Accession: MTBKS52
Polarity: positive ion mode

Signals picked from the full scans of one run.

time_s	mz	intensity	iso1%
1056	523.458	2.7e1	-
1056	540.508	5.5e1	52
1056	647.560	5.0e1	-
1057	538.500	5.7e1	-
1057	655.544	4.9e1	-
1057	659.555	4.6e1	-
1057	105.958	4.5e1	-
1057	129.991	4.3e1	-
1057	627.514	4.1e1	-
1057	699.580	3.3e1	-
1057	583.562	2.9e1	-
1057	494.439	2.5e1	-
1057	663.604	5.4e1	-
1057	441.273	4.9e1	-
1057	413.241	3.6e1	-
1057	512.478	3.2e1	-
1057	598.472	3.0e1	-
1058	631.536	5.8e1	-
1058	756.642	4.2e1	-
1058	800.613	3.6e1	-
1058	462.819	2.0e1	-
1058	273.153	4.0e1	-
1058	530.794	3.7e1	-
1058	1210.607	2.8e1	-
1059	469.897	8.2e1	-
1059	822.464	5.0e1	-
1059	671.572	4.4e1	-
1059	703.591	3.8e1	-
1059	1222.626	2.5e1	-
1059	660.568	7.1e1	-
1059	577.495	3.9e1	-
1059	530.805	3.5e1	-
1059	909.707	2.4e1	-
1059	102.094	2.4e1	-
1060	974.732	8.5e1	-
1060	870.699	5.5e1	-
1060	1021.565	5.2e1	-
1060	537.881	4.7e1	-
1060	670.557	4.5e1	-
1060	1074.648	4.3e1	-
1060	1346.541	3.3e1	-
1060	571.460	2.3e1	-
1060	1113.631	2.1e1	-
1060	518.433	1.9e1	-
1060	664.599	8.2e1	-
1060	673.832	6.4e1	-
1060	1021.536	4.9e1	86
1060	609.417	4.8e1	-
1060	748.649	4.6e1	-
1060	666.771	3.9e1	-
1060	1278.607	3.0e1	-
1060	532.452	3.0e1	-
1060	569.546	2.5e1	-
1060	1421.645	2.4e1	-
1061	605.848	6.8e1	-
1061	1110.693	6.6e1	-
1061	401.916	5.7e1	-
1061	1246.657	4.6e1	-
1061	1142.635	4.1e1	-
1061	549.472	3.7e1	-
1061	654.523	3.2e1	-
1061	1178.673	5.9e1	-
1061	718.635	5.4e1	46
1061	534.462	3.6e1	-
1061	758.658	3.0e1	-
1061	1249.614	2.9e1	-
1061	1217.660	2.8e1	-
1061	1008.696	2.3e1	-
1061	1482.521	2.2e1	-
1061	854.732	2.1e1	-
1061	780.830	1.9e1	-
1062	1042.702	8.1e1	-
1062	741.817	6.5e1	-
1062	877.769	6.1e1	-
1062	537.871	5.8e1	-
1062	631.530	5.8e1	-
1062	825.624	5.2e1	-
1062	651.605	4.8e1	-
1062	697.598	4.3e1	-
1062	1210.592	3.6e1	-
1062	585.451	2.8e1	-
1062	1144.639	1.8e1	-
1062	1330.581	1.8e1	-
1062	680.610	6.6e1	-
1062	1178.650	5.8e1	-
1062	945.752	5.4e1	-
1062	524.480	4.6e1	-
1062	591.496	4.1e1	-
1062	600.496	4.0e1	-
1062	1006.657	3.9e1	-
1062	1000.655	1.9e1	-
1062	499.882	1.4e1	-
1063	802.716	6.6e1	-
1063	938.679	6.6e1	-
1063	700.605	5.0e1	-
1063	1013.727	4.4e1	-
1063	669.550	4.1e1	-
1063	573.465	3.7e1	-
1063	547.447	3.3e1	-
1063	525.475	3.1e1	-
1063	766.677	2.6e1	-
1063	1285.652	2.3e1	-
1063	1450.587	2.3e1	-
1063	975.731	2.2e1	-
1063	506.438	2.0e1	-
1063	469.889	8.4e1	-
1063	596.551	8.1e1	-
1063	624.582	7.7e1	-
1063	602.515	6.5e1	-
1063	668.572	6.3e1	-
1063	809.782	6.0e1	-
1063	670.572	5.9e1	-
1063	574.487	4.6e1	-
1063	539.488	3.3e1	-
1063	496.449	2.6e1	-
1063	803.730	2.4e1	-
1063	521.440	2.3e1	-
1064	676.598	8.0e1	-
1064	635.570	7.5e1	-
1064	623.572	6.4e1	-
1064	538.495	6.0e1	-
1064	732.624	5.7e1	-
1064	667.592	4.9e1	-
1064	685.569	3.8e1	-
1064	583.552	3.7e1	-
1064	748.633	3.3e1	-
1064	762.686	3.0e1	-
1064	1518.525	2.3e1	-
1064	554.520	6.3e1	-
1064	728.640	4.5e1	-
1064	586.474	4.2e1	-
1064	613.504	4.1e1	-
1064	273.153	3.1e1	-
1065	540.502	6.9e1	-
1065	692.618	6.7e1	-
1065	630.536	6.5e1	-
1065	616.529	6.4e1	-
1065	536.465	6.2e1	-
1065	657.535	5.2e1	-
1065	877.752	5.1e1	-
1065	744.638	4.8e1	-
1065	656.554	4.4e1	-
1065	520.440	3.2e1	-
1065	535.440	3.2e1	-
1065	506.422	2.7e1	-
1065	597.455	2.4e1	-
1066	644.543	6.8e1	-
1066	568.530	6.3e1	-
1066	651.573	6.3e1	-
1066	628.525	6.1e1	-
1066	609.557	5.7e1	-
1066	567.518	5.7e1	-
1066	670.557	5.5e1	-
1066	629.521	5.0e1	-
1066	655.548	4.7e1	-
1066	1246.631	3.9e1	-
1066	546.458	3.8e1	-
1066	597.564	3.8e1	-
1066	1013.715	3.7e1	-
1066	570.552	2.8e1	-
1066	739.604	2.7e1	-
1066	578.515	8.3e1	-
1066	618.537	8.1e1	-
1066	605.529	7.2e1	-
1066	576.505	6.9e1	-
1066	562.489	6.2e1	-
1066	642.547	5.4e1	-
1066	614.511	5.1e1	-
1066	551.482	3.7e1	-
1066	815.579	2.7e1	-
1066	893.616	2.5e1	-
1066	1414.542	2.2e1	-
1066	446.862	1.9e1	-
1066	304.961	1.9e1	-
1067	694.617	7.1e1	-
1067	677.582	7.0e1	-
1067	568.538	6.8e1	-
1067	621.555	6.8e1	-
1067	617.526	6.7e1	-
1067	550.487	6.3e1	-
1067	591.515	6.1e1	-
1067	699.582	3.4e1	-
1067	625.485	2.7e1	-
1067	660.578	8.6e1	-
1067	624.592	7.7e1	38
1067	690.616	7.2e1	50
1067	799.618	6.5e1	-
1067	645.558	6.2e1	-
1067	553.506	4.3e1	-
1068	581.527	6.8e1	-
1068	658.564	6.5e1	-
1068	326.863	2.8e1	-
1069	105.959	5.7e1	-
1069	300.876	7.3e1	-
1069	183.962	3.5e1	-
1070	178.989	3.8e1	-
1070	406.767	3.5e1	-
1070	137.975	6.0e1	-
1070	467.249	3.9e1	-
1070	449.239	3.5e1	-
